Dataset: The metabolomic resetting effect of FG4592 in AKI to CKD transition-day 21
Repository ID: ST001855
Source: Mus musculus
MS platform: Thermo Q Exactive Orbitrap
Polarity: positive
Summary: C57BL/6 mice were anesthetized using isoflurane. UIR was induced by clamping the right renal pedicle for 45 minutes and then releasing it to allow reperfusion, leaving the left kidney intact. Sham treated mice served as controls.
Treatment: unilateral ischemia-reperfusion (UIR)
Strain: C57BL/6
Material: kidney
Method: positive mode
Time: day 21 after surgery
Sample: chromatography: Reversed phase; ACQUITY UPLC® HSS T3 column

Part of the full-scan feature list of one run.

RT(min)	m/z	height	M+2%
9.44	152.1	2.3e5	-
9.44	222.1	2.1e5	-
9.44	142.1	2.0e5	-
9.44	153.1	1.7e5	-
9.47	123.1	1.0e6	-
9.47	139.0	6.6e5	-
9.47	165.1	5.1e5	-
9.47	107.1	5.0e5	-
9.47	112.0	3.6e5	-
9.47	110.5	3.3e5	-
9.47	226.2	2.7e5	-
9.47	150.1	2.5e5	-
9.47	169.1	2.4e5	-
9.47	150.1	1.7e5	-
9.49	239.1	1.7e6	-
9.49	144.1	9.8e5	-
9.49	114.1	4.4e5	-
9.49	128.1	3.4e5	-
9.49	165.1	2.9e5	-
9.49	220.1	2.3e5	-
9.49	170.1	1.6e5	-
9.52	132.1	2.7e6	5
9.52	123.1	1.1e6	-
9.52	217.1	1.1e6	-
9.52	199.2	7.0e5	-
9.52	129.1	4.9e5	-
9.52	187.1	2.7e5	-
9.52	185.1	2.5e5	-
9.52	173.1	2.1e5	-
9.52	99.5	2.1e5	-
9.52	222.1	1.7e5	-
9.54	138.1	4.1e5	-
9.57	224.1	7.1e5	11
9.57	151.1	4.7e5	-
9.57	125.1	1.8e5	-
9.59	218.2	6.4e5	-
9.59	227.2	3.9e5	-
9.59	187.1	2.8e5	-
9.59	186.1	2.7e5	-
9.62	140.0	3.2e5	-
9.62	174.1	3.0e5	-
9.62	135.0	2.3e5	-
9.62	99.1	2.2e5	-
9.62	125.1	1.9e5	-
9.62	211.1	1.6e5	-
9.62	111.5	1.6e5	-
9.64	243.1	2.5e6	-
9.64	190.1	2.2e6	-
9.64	101.1	2.0e6	-
9.64	113.0	1.3e6	-
9.64	131.1	8.6e5	-
9.64	171.1	5.2e5	-
9.64	131.1	3.7e5	-
9.64	98.1	2.9e5	-
9.64	262.2	2.7e5	-
9.64	164.1	1.8e5	-
9.64	168.1	1.7e5	-
9.67	131.0	2.1e6	-
9.67	206.1	8.2e5	-
9.67	146.1	3.9e5	-
9.67	90.5	3.2e5	-
9.67	99.1	1.8e5	-
9.70	171.1	5.3e5	-
9.70	144.1	5.0e5	-
9.70	187.1	2.8e5	-
9.70	267.2	1.9e5	-
9.72	132.1	2.6e6	-
9.72	123.1	1.1e6	-
9.72	107.1	4.7e5	-
9.72	197.1	3.2e5	-
9.72	169.1	2.3e5	-
9.72	164.1	1.6e5	-
9.75	99.5	2.0e5	-
9.75	191.1	2.0e5	-
9.77	235.2	1.1e6	-
9.77	206.1	2.8e5	-
9.77	237.2	2.2e5	-
9.77	219.2	1.9e5	-
9.80	102.1	2.1e6	-
9.80	101.1	1.9e6	-
9.80	166.1	9.5e5	-
9.80	101.1	5.8e5	-
9.80	232.2	5.1e5	-
9.80	163.1	2.9e5	-
9.80	146.1	2.9e5	-
9.80	200.2	2.4e5	-
9.80	122.1	1.8e5	-
9.80	133.1	1.8e5	-
9.82	284.2	1.1e6	-
9.82	151.1	4.8e5	-
9.82	194.1	4.0e5	-
9.82	117.1	2.3e5	-
9.82	125.1	1.8e5	-
9.82	137.1	1.7e5	-
9.85	179.1	1.3e6	-
9.85	187.1	2.8e5	-
9.87	236.2	2.1e6	-
9.87	128.1	7.2e5	-
9.87	199.2	6.1e5	-
9.87	138.1	3.3e5	-
9.87	99.5	2.2e5	-
9.87	125.1	1.9e5	-
9.87	227.2	1.6e5	-
9.90	114.1	1.5e6	-
9.90	111.1	6.6e5	-
9.90	107.1	5.3e5	-
9.90	112.0	4.9e5	-
9.90	146.1	4.5e5	-
9.90	141.1	4.1e5	-
9.90	234.2	3.8e5	-
9.90	164.1	1.9e5	-
9.93	136.1	8.9e5	-
9.93	154.0	5.9e5	-
9.93	133.1	1.6e5	-
9.95	224.1	6.1e5	-
9.95	130.1	6.0e5	-
9.95	185.1	2.4e5	-
9.95	169.1	2.3e5	-
9.95	172.2	2.3e5	-
9.98	307.3	1.5e6	-
9.98	328.2	6.8e5	-
9.98	174.1	2.9e5	-
10.00	144.1	8.3e5	-
10.00	146.1	2.7e5	-
10.00	113.1	2.1e5	-
10.00	168.1	1.9e5	-
10.00	169.1	1.8e5	-
10.00	133.1	1.8e5	-
10.03	132.1	4.1e5	-
10.03	153.1	1.9e5	-
10.05	171.1	2.2e6	-
10.05	104.1	1.1e6	-
10.05	151.1	4.5e5	-
10.05	128.0	1.6e5	-
10.08	132.1	2.8e6	-
10.08	350.3	1.1e6	-
10.08	199.2	6.9e5	-
10.08	141.1	4.1e5	-
10.08	187.1	3.8e5	-
10.08	128.1	3.5e5	-
10.08	206.1	2.6e5	-
10.08	304.3	1.9e5	-
10.08	137.1	1.7e5	-
10.08	181.0	1.5e5	-
10.10	110.5	3.4e5	-
10.10	244.2	2.9e5	-
10.10	139.0	2.5e5	-
10.10	149.1	1.7e5	-
10.13	300.3	1.1e6	-
10.13	198.1	4.3e5	-
10.13	300.8	4.3e5	-
10.13	137.0	3.3e5	-
10.13	109.0	2.5e5	-
10.13	214.2	1.7e5	-
10.13	216.2	1.7e5	-
10.13	188.1	1.6e5	-
10.13	170.1	1.6e5	-
10.13	316.2	1.6e5	-
10.13	168.1	1.5e5	-
10.13	164.1	1.5e5	-
10.15	137.0	2.2e6	-
10.15	200.5	4.8e5	-
10.15	237.2	2.9e5	-
10.15	146.1	2.7e5	-
10.18	129.1	6.6e5	-
10.18	132.1	4.6e5	-
10.18	151.1	4.5e5	-
10.18	131.1	4.1e5	-
10.18	110.5	3.4e5	-
10.18	154.0	2.4e5	-
10.18	169.1	2.2e5	-
10.18	599.5	1.9e5	-
10.21	132.1	2.5e6	-
10.23	190.0	2.5e6	-
10.23	151.1	5.0e5	-
10.23	139.1	1.9e5	-
10.23	99.5	1.6e5	-
10.23	164.1	1.5e5	-
10.26	136.1	8.6e5	-
10.26	139.0	5.9e5	-
10.26	141.1	3.9e5	-
10.26	152.1	2.3e5	-
10.26	227.2	2.1e5	-
10.26	156.1	1.8e5	-
10.26	100.1	1.7e5	-
10.26	156.0	1.6e5	-
10.26	197.1	1.5e5	-
10.28	183.1	5.5e5	-
10.31	104.1	1.1e6	-
10.31	200.0	9.6e5	8
10.31	166.1	9.2e5	-
10.31	101.1	6.5e5	-
10.31	224.1	5.9e5	-
10.31	237.2	2.7e5	-
10.33	177.1	2.2e6	-
10.33	128.1	6.5e5	-
10.33	114.1	4.4e5	-
10.33	181.0	1.7e5	-
10.36	178.1	6.7e5	-
10.36	112.0	5.3e5	-
